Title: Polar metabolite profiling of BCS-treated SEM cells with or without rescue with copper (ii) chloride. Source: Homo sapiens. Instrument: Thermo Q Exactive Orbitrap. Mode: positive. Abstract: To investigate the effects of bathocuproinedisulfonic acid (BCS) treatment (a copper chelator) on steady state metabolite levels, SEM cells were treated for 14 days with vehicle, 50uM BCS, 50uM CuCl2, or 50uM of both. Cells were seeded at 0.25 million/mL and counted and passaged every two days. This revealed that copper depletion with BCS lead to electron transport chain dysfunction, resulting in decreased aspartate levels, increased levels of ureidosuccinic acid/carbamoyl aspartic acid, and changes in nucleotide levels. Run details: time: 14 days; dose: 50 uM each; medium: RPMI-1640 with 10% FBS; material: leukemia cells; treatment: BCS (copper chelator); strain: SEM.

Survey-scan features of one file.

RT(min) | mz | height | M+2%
1.82 | 752.550 | 5.9e6 | 16
1.82 | 724.523 | 5.0e6 | 19
1.82 | 794.562 | 4.5e6 | -
1.82 | 854.560 | 2.5e6 | -
1.82 | 858.591 | 2.1e6 | -
1.82 | 279.158 | 1.6e6 | -
1.82 | 778.567 | 1.5e6 | -
1.82 | 776.549 | 1.4e6 | -
1.82 | 860.608 | 1.4e6 | -
1.82 | 780.582 | 1.3e6 | -
1.82 | 740.518 | 1.3e6 | -
1.82 | 722.507 | 1.3e6 | -
1.82 | 87.623 | 1.2e6 | -
1.82 | 824.610 | 1.1e6 | -
1.82 | 880.579 | 1.0e6 | -
1.82 | 742.533 | 1.0e6 | -
1.82 | 716.517 | 8.5e5 | -
1.82 | 702.537 | 8.4e5 | -
1.85 | 786.594 | 6.7e7 | -
1.85 | 808.579 | 4.7e7 | -
1.85 | 810.594 | 3.7e7 | 22
1.85 | 758.561 | 3.2e7 | -
1.85 | 442.036 | 3.0e7 | 8
1.85 | 782.562 | 2.6e7 | -
1.85 | 338.341 | 2.5e7 | 3
1.85 | 806.564 | 1.8e7 | -
1.85 | 784.577 | 1.7e7 | -
1.85 | 834.596 | 1.5e7 | -
1.85 | 746.565 | 1.2e7 | 16
1.85 | 836.606 | 8.5e6 | 29
1.85 | 772.578 | 8.1e6 | -
1.85 | 780.547 | 7.4e6 | -
1.85 | 744.550 | 7.0e6 | -
1.85 | 794.599 | 6.1e6 | -
1.85 | 766.566 | 4.6e6 | -
1.85 | 856.576 | 4.1e6 | -
1.85 | 768.581 | 3.6e6 | 26
1.85 | 792.583 | 3.5e6 | -
1.85 | 87.399 | 3.2e6 | -
1.85 | 89.842 | 2.3e6 | -
1.85 | 675.669 | 2.2e6 | -
1.85 | 830.565 | 2.1e6 | -
1.85 | 84.620 | 2.1e6 | -
1.85 | 804.548 | 2.0e6 | -
1.85 | 754.529 | 1.7e6 | -
1.85 | 105.033 | 1.7e6 | -
1.85 | 798.592 | 1.6e6 | -
1.85 | 81.394 | 1.6e6 | -
1.85 | 90.066 | 1.6e6 | -
1.85 | 87.510 | 1.6e6 | -
1.85 | 800.610 | 1.5e6 | -
1.85 | 406.998 | 1.3e6 | -
1.85 | 312.325 | 1.3e6 | -
1.85 | 778.530 | 1.3e6 | -
1.85 | 822.595 | 1.2e6 | -
1.85 | 89.953 | 1.2e6 | -
1.85 | 820.579 | 1.1e6 | -
1.85 | 446.991 | 1.1e6 | -
1.85 | 399.249 | 1.1e6 | -
1.85 | 425.010 | 1.0e6 | -
1.85 | 745.589 | 1.0e6 | -
1.85 | 764.515 | 1.0e6 | -
1.85 | 818.600 | 9.8e5 | -
1.85 | 764.551 | 9.3e5 | -
1.85 | 820.615 | 9.0e5 | -
1.85 | 870.989 | 8.8e5 | -
1.85 | 90.177 | 8.2e5 | -
1.87 | 760.576 | 9.7e7 | 14
1.87 | 788.608 | 3.5e7 | 12
1.87 | 732.549 | 3.4e7 | -
1.87 | 734.564 | 1.2e7 | 11
1.87 | 706.532 | 7.5e6 | 12
1.87 | 774.593 | 6.2e6 | 12
1.87 | 730.534 | 5.4e6 | -
1.87 | 84.508 | 4.7e6 | -
1.87 | 756.545 | 4.5e6 | -
1.87 | 746.601 | 3.9e6 | 14
1.87 | 718.533 | 3.2e6 | -
1.87 | 796.577 | 3.1e6 | -
1.87 | 718.569 | 3.0e6 | 27
1.87 | 336.325 | 2.5e6 | -
1.87 | 475.086 | 1.6e6 | 41
1.87 | 772.613 | 1.4e6 | -
1.87 | 352.320 | 1.4e6 | -
1.87 | 716.553 | 1.3e6 | -
1.87 | 690.536 | 1.0e6 | -
1.87 | 738.539 | 9.3e5 | -
1.90 | 393.285 | 4.8e7 | 3
1.90 | 163.075 | 3.3e7 | -
1.90 | 376.258 | 2.2e7 | 2
1.90 | 343.152 | 1.2e7 | -
1.90 | 352.159 | 5.1e6 | -
1.90 | 704.517 | 2.2e6 | -
1.90 | 720.548 | 1.7e6 | 17
1.90 | 275.112 | 1.5e6 | -
1.90 | 712.521 | 1.3e6 | -
1.90 | 664.525 | 1.1e6 | -
1.92 | 149.060 | 2.1e8 | -
1.92 | 315.122 | 7.0e7 | 2
1.92 | 150.063 | 2.4e7 | -
